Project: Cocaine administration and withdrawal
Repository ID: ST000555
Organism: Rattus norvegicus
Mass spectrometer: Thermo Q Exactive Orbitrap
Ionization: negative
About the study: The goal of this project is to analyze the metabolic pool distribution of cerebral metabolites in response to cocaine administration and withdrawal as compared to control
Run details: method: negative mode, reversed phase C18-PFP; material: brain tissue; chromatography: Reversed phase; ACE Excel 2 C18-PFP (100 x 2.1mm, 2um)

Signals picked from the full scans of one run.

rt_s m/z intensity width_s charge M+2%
97 946.0 1.4e4 2 1 25
97 663.0 1.1e4 2 - -
97 141.3 6.1e3 2 - -
97 694.9 3.4e4 2 1 -
97 977.8 2.8e4 2 - -
97 288.2 6.8e3 2 1 -
97 882.1 6.4e3 3 1 -
97 259.2 3.0e4 2 - -
97 316.2 2.2e4 2 - -
97 769.0 1.8e4 2 1 -
97 896.0 1.2e4 3 1 19
97 881.7 1.1e4 4 1 -
97 587.2 6.8e3 2 - -
97 128.1 6.2e3 1 - -
98 383.2 2.6e4 2 1 -
98 330.1 1.8e4 2 - -
98 134.1 1.6e4 1 - -
98 228.1 1.2e4 2 - -
98 295.1 5.8e3 2 - -
98 393.0 2.1e4 2 - -
98 435.2 1.4e4 3 - -
98 434.2 9.9e3 8 - -
98 187.1 6.8e3 2 - -
98 447.2 6.2e3 2 - -
99 251.1 3.6e4 2 - -
99 419.2 1.2e4 2 - -
99 454.2 1.1e4 2 1 -
99 256.2 7.5e3 3 - -
99 217.1 7.0e3 2 - -
99 162.1 5.9e3 2 - -
99 618.4 2.5e4 2 - -
99 590.0 1.9e4 2 - -
99 436.2 1.6e4 2 - -
99 245.0 1.2e4 2 1 -
99 542.3 1.2e4 2 - -
99 325.2 9.1e3 2 - -
99 677.3 8.1e3 2 1 -
100 442.1 1.1e4 2 - -
100 158.1 9.4e3 3 - -
100 689.1 5.7e3 2 - -
100 619.2 2.2e4 2 1 14
100 316.2 2.1e4 2 1 12
100 650.2 9.9e3 2 1 -
100 777.2 8.3e3 4 - -
100 399.2 5.8e3 5 - -
100 336.2 5.7e3 3 - -
101 484.9 3.8e4 2 1 10
101 192.1 2.5e4 2 - -
101 164.1 2.1e4 2 - -
101 437.3 2.0e4 2 1 19
101 549.1 1.7e4 2 1 -
101 137.0 1.2e4 3 - -
101 464.1 9.1e3 2 - -
101 764.1 7.6e3 2 1 -
101 421.1 6.9e3 2 - -
101 429.2 6.4e3 3 - -
101 157.1 3.6e4 2 - -
101 544.1 1.9e4 2 1 19
101 466.2 9.4e3 2 - -
102 475.1 2.2e4 2 1 -
102 269.0 1.1e4 2 1 -
102 175.2 9.4e3 4 - -
102 174.0 6.8e3 3 - -
102 418.1 6.3e3 2 - -
102 745.1 6.3e3 3 - -
102 193.1 6.0e3 2 - -
102 250.1 3.5e4 2 - -
102 400.2 3.3e4 2 1 8
102 259.1 2.6e4 2 1 -
102 227.2 1.3e4 2 - -
102 266.2 1.2e4 1 - -
102 635.2 1.1e4 2 1 22
103 488.2 8.7e3 4 - -
103 395.1 7.1e3 3 - -
103 314.1 3.1e4 3 1 -
103 738.8 2.7e4 1 - -
103 160.0 2.6e4 2 - -
103 761.3 1.1e4 2 - -
103 684.0 1.0e4 2 1 -
103 467.1 9.2e3 2 - -
103 229.1 8.5e3 2 - -
103 919.5 6.0e3 3 1 -
103 161.1 5.8e3 8 - -
104 976.5 2.9e4 2 1 18
104 244.2 7.1e3 2 - -
104 194.1 7.1e3 2 - -
104 257.1 3.2e4 2 - -
104 281.1 1.2e4 2 - -
104 499.2 1.1e4 2 1 -
104 125.1 9.9e3 1 - -
104 263.2 6.8e3 3 - -
105 258.2 2.9e4 3 - -
105 854.2 2.1e4 3 1 20
105 447.3 9.6e3 2 - -
105 454.2 9.6e3 3 - -
105 453.2 6.3e3 11 - -
105 400.2 3.1e4 2 1 -
105 288.1 9.6e3 2 - -
105 362.2 1.6e4 2 1 -
105 469.3 1.1e4 2 1 13
